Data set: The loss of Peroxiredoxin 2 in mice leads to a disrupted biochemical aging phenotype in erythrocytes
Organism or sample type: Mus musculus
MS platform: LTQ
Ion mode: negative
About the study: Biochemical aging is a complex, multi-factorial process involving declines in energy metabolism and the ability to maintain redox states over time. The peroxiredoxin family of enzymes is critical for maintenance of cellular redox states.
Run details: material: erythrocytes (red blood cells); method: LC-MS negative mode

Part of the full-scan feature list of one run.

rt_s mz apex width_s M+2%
41 316.1 1.1e4 5 -
41 181.1 1.1e4 5 -
41 598.9 1.1e4 5 -
41 208.0 1.0e4 5 -
41 789.9 9.0e3 4 -
41 816.3 8.8e3 5 -
42 601.4 1.4e4 3 -
42 427.4 1.4e4 3 -
42 898.3 1.3e4 4 -
42 643.4 1.3e4 5 -
42 798.3 1.3e4 4 -
42 715.9 1.3e4 3 -
42 733.8 1.3e4 4 -
42 615.0 1.2e4 4 -
42 742.2 1.2e4 3 -
42 424.5 1.2e4 3 -
42 832.0 1.2e4 5 -
42 506.4 1.2e4 4 -
42 669.7 1.2e4 2 -
42 275.0 1.2e4 4 -
42 716.9 1.1e4 5 -
42 909.9 1.1e4 3 -
42 849.4 1.0e4 3 -
42 751.7 9.7e3 3 -
42 104.3 8.1e3 8 -
42 782.5 1.4e4 3 -
42 809.0 1.3e4 2 -
42 916.6 1.3e4 3 -
42 800.6 1.3e4 4 -
42 821.7 1.3e4 3 -
42 381.9 1.3e4 8 -
42 626.9 1.3e4 3 -
42 732.7 1.3e4 3 -
42 635.8 1.3e4 3 -
42 680.1 1.3e4 5 -
42 601.8 1.3e4 5 -
42 727.2 1.3e4 5 -
42 707.5 1.3e4 5 -
42 679.1 1.2e4 5 -
42 786.1 1.2e4 5 -
42 735.2 1.2e4 4 -
42 936.2 1.2e4 3 -
42 687.5 1.2e4 4 -
42 805.2 1.1e4 3 -
42 814.9 1.1e4 4 -
42 862.7 1.1e4 3 -
42 686.5 1.1e4 3 -
42 755.6 1.1e4 3 -
42 937.9 1.1e4 3 -
42 223.1 1.1e4 7 -
42 698.8 1.1e4 5 -
42 291.0 9.6e3 5 -
42 839.5 9.5e3 5 -
42 117.2 8.7e3 44 -
42 770.6 8.7e3 4 -
42 298.0 1.4e4 5 -
42 827.5 1.4e4 4 -
42 413.9 1.4e4 4 -
42 724.9 1.3e4 5 -
42 313.9 1.3e4 3 -
42 749.6 1.3e4 3 -
42 699.6 1.3e4 4 -
42 804.2 1.3e4 3 -
42 773.4 1.2e4 6 -
42 824.5 1.2e4 2 -
42 580.7 1.1e4 5 -
42 539.7 1.1e4 4 -
42 859.3 1.1e4 3 -
42 713.4 1.1e4 3 -
42 394.0 1.1e4 4 -
42 602.4 1.1e4 5 -
42 904.6 1.0e4 4 -
42 136.1 1.0e4 6 -
42 415.8 9.1e3 6 -
42 262.1 7.0e3 6 -
43 557.8 1.4e4 5 -
43 404.1 1.3e4 2 -
43 701.3 1.3e4 4 -
43 367.7 1.2e4 6 -
43 567.8 1.2e4 2 -
43 863.6 1.2e4 2 -
43 745.4 1.1e4 4 -
43 711.8 1.1e4 6 -
43 826.4 1.1e4 5 -
43 778.1 1.1e4 3 -
43 583.9 8.7e3 5 -
43 247.9 1.3e4 2 -
43 677.7 1.3e4 2 -
43 723.1 1.2e4 3 -
43 797.2 1.2e4 3 -
43 771.7 1.1e4 3 -
43 507.4 1.1e4 2 -
43 352.7 1.1e4 2 -
43 212.2 1.0e4 3 -
43 569.0 9.6e3 2 -
43 806.6 9.6e3 3 -
43 893.0 8.9e3 3 -
43 769.7 8.7e3 2 -
43 290.1 8.6e3 4 -
43 819.9 8.3e3 2 -
